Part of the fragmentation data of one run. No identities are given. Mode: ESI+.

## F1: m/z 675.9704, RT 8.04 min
main peaks [above 25% of base peak]: 99.086; 103.044; 117.096; 175.138; 233.178; 389.255; 405.215; 463.255; 672.451; 672.951. other peaks [below 25%]: 133.088; 157.109; 157.126; 186.127; 209.109; 234.180; 255.161; 289.130; 291.215; 313.202; 331.214; 347.174; 429.279; 447.302; 521.301; 579.330; 580.349; 637.380; 649.418; 649.937; 673.455.

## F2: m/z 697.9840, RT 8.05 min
main peaks [above 25% of base peak]: 117.096; 175.136; 694.462; 694.964. other peaks [below 25%]: 99.086; 103.044; 108.091; 131.077; 157.108; 186.129; 233.178; 255.160; 277.221; 313.203; 333.150; 367.203; 389.253; 449.242; 565.322; 623.361; 648.425; 664.409; 671.451; 681.403; 693.966; 695.467.

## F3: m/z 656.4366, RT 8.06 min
main peaks [above 25% of base peak]: 87.050; 99.086; 103.044; 115.079; 117.096; 147.070; 175.138; 233.179; 313.204; 361.184; 389.252; 419.228; 447.295; 477.267; 535.315; 593.349; 627.422; 651.395. other peaks [below 25%]: 81.037; 108.092; 131.076; 157.108; 172.092; 186.130; 205.110; 291.217; 303.142; 331.214; 371.243; 429.287; 536.315; 563.370; 594.357; 627.922; 628.423; 652.402.

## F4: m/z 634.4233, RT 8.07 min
main peaks [above 25% of base peak]: 99.086; 103.044; 115.080; 117.096; 175.137; 186.127; 255.159; 313.202; 317.163; 375.200; 389.254; 433.243; 447.298; 491.282; 549.324; 605.406; 605.905; 607.368. other peaks [below 25%]: 81.038; 87.049; 108.092; 118.099; 131.077; 157.110; 157.127; 161.085; 233.178; 331.209; 376.204; 429.289; 603.411; 606.917; 608.382.

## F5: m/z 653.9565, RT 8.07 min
main peaks [above 25% of base peak]: 99.086; 103.044; 117.095; 147.071; 157.107; 157.128; 175.136; 186.130; 205.111; 233.178; 361.186; 389.250; 419.231; 477.269; 535.306; 650.433; 650.938; 651.388. other peaks [below 25%]: 59.058; 87.048; 115.079; 177.117; 255.161; 303.142; 313.197; 331.212; 420.233; 447.298; 478.275; 593.350; 627.423; 627.920; 652.387; 652.433.

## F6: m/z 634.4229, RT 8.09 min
main peaks [above 25% of base peak]: 87.050; 99.086; 103.044; 115.081; 117.095; 157.126; 161.086; 175.138; 186.127; 233.178; 255.160; 313.203; 317.157; 375.198; 389.253; 433.243; 447.298; 491.284; 549.330; 605.408; 605.912; 606.419; 607.366. other peaks [below 25%]: 131.075; 176.141; 179.099; 219.127; 314.208; 371.240; 434.243; 505.338; 576.714; 608.378; 631.432.

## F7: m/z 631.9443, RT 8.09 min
main peaks [above 25% of base peak]: 103.044; 108.091; 117.096; 175.137; 186.128; 233.178; 375.203; 389.255; 433.243; 491.286; 549.332; 605.406; 605.914; 607.366; 628.422. other peaks [below 25%]: 81.037; 87.048; 99.084; 115.082; 131.077; 157.110; 157.126; 161.084; 277.164; 313.200; 317.158; 331.211; 371.239; 434.251; 447.295; 505.339; 628.923; 630.378.

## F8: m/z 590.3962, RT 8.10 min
main peaks [above 25% of base peak]: 554.374; 554.877; 555.375. other peaks [below 25%]: 99.083; 103.081; 115.081; 117.096; 131.075; 157.110; 175.140; 331.207; 343.170; 371.242; 403.235; 411.365; 433.241; 447.296; 462.271; 505.333; 532.686; 555.878; 563.372; 587.400.

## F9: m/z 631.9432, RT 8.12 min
main peaks [above 25% of base peak]: 99.085; 103.045; 115.079; 117.096; 131.075; 157.129; 161.088; 175.138; 233.178; 375.200; 433.239; 447.301; 491.287; 605.409; 605.909; 607.360; 628.424; 628.930; 629.439. other peaks [below 25%]: 299.146; 313.206; 577.380; 630.426.

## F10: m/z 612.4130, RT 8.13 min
main peaks [above 25% of base peak]: 99.086; 117.060; 117.096; 175.139; 184.076; 186.127; 233.179; 389.222; 447.261; 505.305; 563.346; 583.398; 583.896; 610.356. other peaks [below 25%]: 115.081; 131.076; 157.127; 175.098; 176.140; 255.158; 279.233; 331.176; 331.213; 371.237; 506.308; 552.370; 584.394; 609.356.

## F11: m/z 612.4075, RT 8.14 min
main peaks [above 25% of base peak]: 117.060; 117.096; 175.138; 313.201; 389.220; 389.251; 447.262; 447.286; 583.394; 583.899. other peaks [below 25%]: 81.037; 99.084; 157.108; 157.126; 175.103; 184.077; 233.178; 255.159; 279.238; 313.170; 331.182; 331.208; 371.242; 429.282; 445.244; 471.382; 505.307; 506.323; 545.367; 552.033; 563.346; 584.406; 609.351.

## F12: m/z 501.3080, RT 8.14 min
main peaks [above 25% of base peak]: 499.345. other peaks [below 25%]: 109.109.

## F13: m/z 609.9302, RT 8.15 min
main peaks [above 25% of base peak]: 81.039; 99.086; 115.082; 117.059; 117.095; 131.079; 175.136; 233.181; 331.177; 389.216; 447.255; 447.292; 505.302; 583.391; 583.893; 606.418; 607.416. other peaks [below 25%]: 101.102; 157.104; 157.127; 175.099; 176.141; 186.126; 233.138; 279.246; 291.220; 313.203; 371.243; 448.260; 545.380; 563.338; 563.386; 584.399; 608.384.

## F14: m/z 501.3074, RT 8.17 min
main peaks [above 25% of base peak]: 499.341.

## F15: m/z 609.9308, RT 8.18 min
main peaks [above 25% of base peak]: 117.064; 117.095; 118.101; 175.104; 175.137; 313.204; 325.219; 389.220; 389.257; 447.256; 505.306; 563.337; 583.398; 606.414; 607.411; 607.438. other peaks [below 25%]: 99.086; 157.106; 157.127; 233.177; 326.218; 327.220; 371.234; 447.299; 506.297; 574.400; 583.894; 606.374.

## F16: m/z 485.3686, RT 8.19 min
main peaks [above 25% of base peak]: 321.280; 483.379; 485.362. other peaks [below 25%]: 186.074; 190.090; 322.282; 323.289; 482.266; 482.371; 483.265.

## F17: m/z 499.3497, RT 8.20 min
main peaks [above 25% of base peak]: 481.332; 497.325; 497.360. other peaks [below 25%]: 87.050; 497.249.

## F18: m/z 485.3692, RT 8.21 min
main peaks [above 25% of base peak]: 483.381. other peaks [below 25%]: 321.279; 322.287; 399.324; 482.262; 482.372; 483.267.

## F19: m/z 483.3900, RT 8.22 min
main peaks [above 25% of base peak]: 481.258; 481.366. other peaks [below 25%]: 187.044; 225.047; 321.282; 331.264; 399.327; 451.365; 453.374; 480.320.

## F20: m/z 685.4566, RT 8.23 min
main peaks [above 25% of base peak]: 99.085; 103.045; 117.096; 157.108; 157.126; 175.137; 233.178; 331.212; 389.256; 419.226; 477.267; 535.311; 593.352; 651.392. other peaks [below 25%]: 108.091; 115.081; 118.099; 137.109; 147.071; 172.096; 186.130; 205.111; 303.148; 313.201; 361.186; 371.241; 390.258; 429.290; 447.295; 478.276; 505.341; 594.345; 621.417; 652.396; 656.439; 656.941.

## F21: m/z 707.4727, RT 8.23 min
main peaks [above 25% of base peak]: 99.086; 103.045; 117.096; 175.137; 186.128; 233.177; 313.202; 331.212; 389.253; 405.212; 447.294; 521.294; 579.336; 637.375; 695.424. other peaks [below 25%]: 81.037; 87.049; 108.091; 115.081; 133.091; 157.111; 157.125; 215.152; 255.162; 347.169; 371.241; 463.252; 505.335; 545.369; 638.385; 678.966; 679.462; 696.430; 704.429; 705.442; 705.489.

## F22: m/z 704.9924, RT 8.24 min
main peaks [above 25% of base peak]: 103.046; 117.096; 157.124; 175.138; 233.181; 463.252; 637.376; 695.418; 701.477. other peaks [below 25%]: 87.050; 99.087; 108.091; 131.074; 157.108; 163.101; 186.127; 215.150; 234.182; 255.161; 291.221; 313.201; 331.213; 347.166; 371.249; 389.251; 405.216; 447.298; 505.335; 521.298; 579.336; 638.382; 678.447; 678.965; 696.423; 701.969; 703.443.

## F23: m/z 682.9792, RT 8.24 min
main peaks [above 25% of base peak]: 87.050; 99.086; 103.042; 115.081; 117.095; 157.107; 175.137; 186.127; 205.111; 233.178; 361.188; 419.226; 477.270; 535.312; 593.352; 651.398. other peaks [below 25%]: 147.071; 172.097; 177.127; 215.145; 255.159; 263.152; 291.221; 303.144; 313.200; 331.212; 371.242; 389.252; 447.296; 505.338; 536.307; 656.444; 656.944; 657.429; 679.451; 679.500.

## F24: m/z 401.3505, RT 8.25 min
main peaks [above 25% of base peak]: 97.070; 109.070; 383.333. other peaks [below 25%]: 81.076; 95.091; 98.073; 107.091; 109.106; 110.073; 121.105; 123.084; 123.122; 133.106; 135.119; 145.106; 147.121; 149.103; 149.136; 157.103; 159.120; 161.137; 163.117; 173.136; 175.152; 191.183; 203.183; 213.167; 215.183; 217.164; 253.197; 271.209; 281.233; 299.239; 300.245; 365.324; 384.338.

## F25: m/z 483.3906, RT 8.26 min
main peaks [above 25% of base peak]: 481.256; 481.368. other peaks [below 25%]: 187.043; 321.279; 322.280; 451.361; 453.367; 454.380; 480.317.

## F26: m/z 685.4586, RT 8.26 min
main peaks [above 25% of base peak]: 103.044; 117.095; 157.107; 157.126; 175.138; 233.176; 389.253; 419.227; 447.295; 477.271; 535.306; 593.350; 651.394; 656.444; 656.946. other peaks [below 25%]: 81.036; 87.050; 99.086; 108.091; 115.081; 147.069; 176.142; 186.128; 205.113; 215.147; 255.160; 303.144; 313.202; 331.213; 361.184; 371.241; 401.345; 420.227; 505.331; 506.336; 594.356.

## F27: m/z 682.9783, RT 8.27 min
main peaks [above 25% of base peak]: 103.043; 117.096; 157.108; 175.137; 233.180; 361.186; 389.250; 419.229; 447.294; 651.398; 679.457; 679.960. other peaks [below 25%]: 99.086; 108.092; 115.078; 118.099; 157.126; 176.137; 186.128; 201.117; 205.114; 255.161; 303.141; 313.201; 331.211; 371.247; 390.251; 401.342; 477.271; 487.320; 535.312; 593.350; 652.401; 656.434; 656.942; 680.451.

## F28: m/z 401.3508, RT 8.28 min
main peaks [above 25% of base peak]: 97.070; 109.070; 383.334. other peaks [below 25%]: 81.076; 95.091; 98.074; 107.090; 109.107; 110.073; 119.090; 121.106; 123.086; 123.121; 133.106; 135.122; 137.137; 145.105; 147.121; 149.137; 159.121; 161.137; 163.116; 163.152; 173.137; 175.153; 177.132; 187.152; 199.152; 201.169; 213.168; 253.199; 271.210; 281.230; 299.239; 365.323; 384.336.

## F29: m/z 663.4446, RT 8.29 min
main peaks [above 25% of base peak]: 87.051; 103.043; 117.096; 157.109; 157.125; 161.085; 175.137; 233.179; 255.159; 313.201; 317.161; 375.201; 389.253; 429.281; 433.246; 447.294; 491.287; 505.333; 549.324; 550.327; 607.364; 634.430; 634.929; 638.995; 661.454. other peaks [below 25%]: 81.035; 118.102; 131.075; 186.128; 215.149; 331.208; 357.184; 371.247; 608.368; 638.492.

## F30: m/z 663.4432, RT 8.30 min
main peaks [above 25% of base peak]: 99.087; 103.045; 117.097; 175.138; 233.175; 313.204; 375.199; 389.253; 390.257; 433.239; 447.296; 491.282; 549.328; 607.370; 634.435; 634.930; 661.466. other peaks [below 25%]: 81.036; 101.101; 115.080; 131.077; 157.110; 161.085; 186.130; 314.208; 317.159; 331.212; 429.286; 550.323; 608.378; 635.431; 638.508; 638.986; 660.414.

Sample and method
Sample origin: Mus musculus
MS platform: impact
Preparation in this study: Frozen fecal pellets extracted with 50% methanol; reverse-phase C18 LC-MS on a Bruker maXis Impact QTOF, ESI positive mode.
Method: LC-MS C18 positive ESI, maXis Impact
Infection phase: post
Treatment: uninfected control
Health: healthy
Extract: 50% methanol
Time: day 49 post-infection
Latitude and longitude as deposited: 32.84 N, 117.26 W
Material: feces
Keywords: Chagas, fecal, Trypanosoma cruzi
